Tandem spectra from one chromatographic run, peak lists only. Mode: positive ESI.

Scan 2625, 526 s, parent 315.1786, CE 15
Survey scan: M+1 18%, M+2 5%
<10%: 51.032, 98.116, 132.924, 153.873, 192.796, 195.970, 198.046, 208.030, 211.189, 211.878, 214.820, 221.830, 223.897, 236.008, 237.838, 238.128, 242.228, 252.829, 258.009, 259.965, 262.195, 276.321, 282.052, 285.284, 288.836, 290.800, 308.711. >30%: 315.179.

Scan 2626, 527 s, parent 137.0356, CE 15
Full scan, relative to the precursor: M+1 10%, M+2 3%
10-30%: 97.795. >30%: 89.404, 91.157, 98.955, 110.064.

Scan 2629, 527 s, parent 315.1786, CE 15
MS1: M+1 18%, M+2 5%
<10%: 75.938, 91.048, 160.880, 191.179, 199.014, 214.022, 221.888, 244.936, 255.155, 261.819, 297.017, 304.166. >30%: 315.178.

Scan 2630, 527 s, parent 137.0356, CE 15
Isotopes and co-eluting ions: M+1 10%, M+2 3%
>30%: 96.953, 106.046.

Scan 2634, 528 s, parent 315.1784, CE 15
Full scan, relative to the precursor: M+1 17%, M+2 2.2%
<10%: 56.902, 86.054, 93.064, 142.927, 143.967, 151.007, 153.049, 157.127, 163.016, 166.955, 171.144, 181.831, 192.088, 197.879, 227.787, 238.189, 238.860, 248.162, 251.884, 253.151, 257.903, 274.086, 275.171, 281.821, 296.282. 10-30%: 108.895, 301.323. >30%: 315.178.

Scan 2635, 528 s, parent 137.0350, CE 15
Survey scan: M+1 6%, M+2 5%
>30%: 97.981, 98.051, 98.955, 124.012.

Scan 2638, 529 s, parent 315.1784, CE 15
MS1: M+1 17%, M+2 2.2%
<10%: 79.912, 84.953, 132.956, 133.069, 135.913, 159.074, 202.074, 221.117, 243.164. >30%: 315.179.

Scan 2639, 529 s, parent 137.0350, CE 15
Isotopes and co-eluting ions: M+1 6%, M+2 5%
10-30%: 116.962. >30%: 77.997, 96.955, 99.962.

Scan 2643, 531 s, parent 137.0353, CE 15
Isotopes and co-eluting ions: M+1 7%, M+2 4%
>30%: 50.907, 55.024, 57.011, 65.923, 66.010, 70.973, 75.980, 86.981, 97.069, 98.954, 102.899, 104.927, 118.095, 118.952, 131.827.

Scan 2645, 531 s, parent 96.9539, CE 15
10-30%: 86.863. >30%: 89.189.

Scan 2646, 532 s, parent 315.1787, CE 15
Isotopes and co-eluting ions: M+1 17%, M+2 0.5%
<10%: 112.068, 123.991, 137.970, 139.072, 154.147, 156.882, 158.890, 173.868, 205.887, 215.129, 228.988, 230.888, 253.121, 257.887, 303.000. >30%: 205.827, 217.853, 315.180.

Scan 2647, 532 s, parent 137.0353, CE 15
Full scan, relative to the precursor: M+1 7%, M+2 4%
>30%: 98.953, 132.626.

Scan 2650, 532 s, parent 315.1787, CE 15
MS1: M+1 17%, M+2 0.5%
<10%: 125.902, 135.936, 140.866, 143.080, 149.981, 159.888, 160.881, 172.011, 173.853, 186.086, 186.876, 190.889, 190.954, 192.842, 200.861, 202.946, 214.915, 221.065, 225.142, 242.953. 10-30%: 178.995, 244.092. >30%: 315.178.

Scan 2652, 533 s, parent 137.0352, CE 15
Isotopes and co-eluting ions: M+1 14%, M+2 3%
10-30%: 63.975, 82.883, 85.902, 100.059, 100.850, 110.904, 113.892, 126.893. >30%: 68.029, 96.954, 100.948, 113.863.

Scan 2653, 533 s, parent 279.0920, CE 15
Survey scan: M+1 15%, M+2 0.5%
<10%: 94.997, 116.840, 130.001, 141.059, 148.064, 168.861, 172.034, 172.855, 174.047, 181.006, 184.035, 199.023, 199.091, 203.051, 209.199, 234.981, 235.039, 248.076, 267.017. 10-30%: 114.946, 154.072, 168.987, 171.031, 173.047, 183.031, 202.046, 220.040. >30%: 201.041.

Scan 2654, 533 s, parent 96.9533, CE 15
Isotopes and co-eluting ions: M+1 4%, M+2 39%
10-30%: 89.546. >30%: 62.384.

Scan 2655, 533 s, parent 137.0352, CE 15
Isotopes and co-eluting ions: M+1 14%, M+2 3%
>30%: 80.446, 123.090.

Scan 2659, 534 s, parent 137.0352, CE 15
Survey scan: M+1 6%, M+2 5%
10-30%: 58.069, 61.982, 71.976, 96.858. >30%: 61.950, 65.941, 92.944, 96.963, 109.039.

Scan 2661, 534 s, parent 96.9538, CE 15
>30%: 63.068.

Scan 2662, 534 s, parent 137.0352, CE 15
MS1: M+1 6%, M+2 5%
>30%: 96.950, 96.958, 118.271.

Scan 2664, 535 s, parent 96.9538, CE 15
>30%: 50.828.

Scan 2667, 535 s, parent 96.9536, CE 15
>30%: 70.508.

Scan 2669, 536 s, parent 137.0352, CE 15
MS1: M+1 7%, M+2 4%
>30%: 74.467, 97.166.

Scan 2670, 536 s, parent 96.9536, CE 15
>30%: 92.370.

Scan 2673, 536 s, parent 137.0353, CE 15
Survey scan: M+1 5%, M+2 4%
<10%: 81.052, 98.953, 106.995, 112.020. 10-30%: 62.035, 65.962, 82.876, 98.079, 109.069, 110.106, 114.074, 115.047, 134.049, 134.941, 137.037. >30%: 77.988, 121.126, 131.112.

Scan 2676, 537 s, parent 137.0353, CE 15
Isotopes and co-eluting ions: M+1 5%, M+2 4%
>30%: 77.030, 97.962, 101.341, 132.756.

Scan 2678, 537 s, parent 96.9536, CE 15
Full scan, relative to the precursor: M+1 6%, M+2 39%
>30%: 73.123.

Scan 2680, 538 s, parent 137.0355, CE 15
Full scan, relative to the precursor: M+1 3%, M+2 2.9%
10-30%: 51.976, 56.895, 57.917, 73.897, 79.939, 85.906, 91.069, 96.952, 98.952, 132.916. >30%: 53.011, 117.981, 125.157, 134.130.

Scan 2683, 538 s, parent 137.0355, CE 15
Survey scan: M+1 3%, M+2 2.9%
10-30%: 96.953, 99.953. >30%: 98.955, 105.062.

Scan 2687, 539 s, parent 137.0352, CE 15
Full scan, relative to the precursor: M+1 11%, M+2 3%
10-30%: 62.003, 77.009, 82.017, 93.923, 94.932, 103.969, 117.951, 125.939. >30%: 64.894, 66.970, 87.992, 94.115, 110.877, 112.882, 116.038, 120.099, 134.848.

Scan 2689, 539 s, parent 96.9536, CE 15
>30%: 70.703.

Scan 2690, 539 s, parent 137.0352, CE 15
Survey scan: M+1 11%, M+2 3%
>30%: 51.756, 55.467, 119.644.

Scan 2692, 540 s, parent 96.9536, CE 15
>30%: 89.062.

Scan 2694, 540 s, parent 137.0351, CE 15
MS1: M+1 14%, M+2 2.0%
10-30%: 100.862. >30%: 57.082, 79.966, 89.904, 94.088, 98.926, 100.975, 107.905, 107.915, 108.907, 111.904, 115.155, 122.140, 131.001, 131.083.

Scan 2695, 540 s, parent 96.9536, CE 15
>30%: 60.359.

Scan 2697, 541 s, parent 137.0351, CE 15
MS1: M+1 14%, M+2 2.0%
>30%: 98.954.

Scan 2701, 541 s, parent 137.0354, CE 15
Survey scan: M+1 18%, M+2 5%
10-30%: 89.113, 91.016, 97.134, 134.003. >30%: 52.946, 65.065, 70.986, 71.058, 84.880, 85.077, 90.006, 96.037, 96.953, 98.954, 118.847, 122.056, 122.083, 128.865, 130.080, 132.936.

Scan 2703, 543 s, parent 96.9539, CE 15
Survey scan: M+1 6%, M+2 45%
>30%: 85.045.

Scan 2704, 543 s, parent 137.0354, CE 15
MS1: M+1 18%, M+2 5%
10-30%: 78.501. >30%: 52.222, 98.952, 111.088.

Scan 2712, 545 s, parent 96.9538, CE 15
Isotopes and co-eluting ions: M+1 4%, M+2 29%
10-30%: 79.901, 83.968, 84.074. >30%: 66.893.

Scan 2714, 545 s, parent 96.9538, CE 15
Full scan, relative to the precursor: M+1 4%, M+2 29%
>30%: 94.475.

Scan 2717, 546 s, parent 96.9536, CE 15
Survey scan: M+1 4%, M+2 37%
10-30%: 58.016, 62.092, 72.022, 75.107, 77.880, 82.865. >30%: 72.004, 89.014, 91.961.

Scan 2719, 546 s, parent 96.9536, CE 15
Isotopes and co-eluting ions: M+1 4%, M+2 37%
>30%: 61.570, 67.469, 68.162.

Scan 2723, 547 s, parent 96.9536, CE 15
>30%: 73.032, 93.990.

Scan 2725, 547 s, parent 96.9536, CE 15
>30%: 90.702.

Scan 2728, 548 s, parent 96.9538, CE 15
10-30%: 64.691. >30%: 91.240.

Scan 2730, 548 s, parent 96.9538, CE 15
>30%: 57.491.

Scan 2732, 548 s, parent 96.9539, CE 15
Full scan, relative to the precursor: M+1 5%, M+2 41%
>30%: 51.940, 54.900, 57.930, 63.885, 82.042, 84.068, 86.937, 88.935, 92.088.

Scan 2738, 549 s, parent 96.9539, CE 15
>30%: 67.118, 69.746, 74.978.

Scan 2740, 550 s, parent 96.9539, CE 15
>30%: 59.526.

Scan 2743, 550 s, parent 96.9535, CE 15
>30%: 67.442, 80.738.

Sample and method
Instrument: Waters SYNAPT G2-S
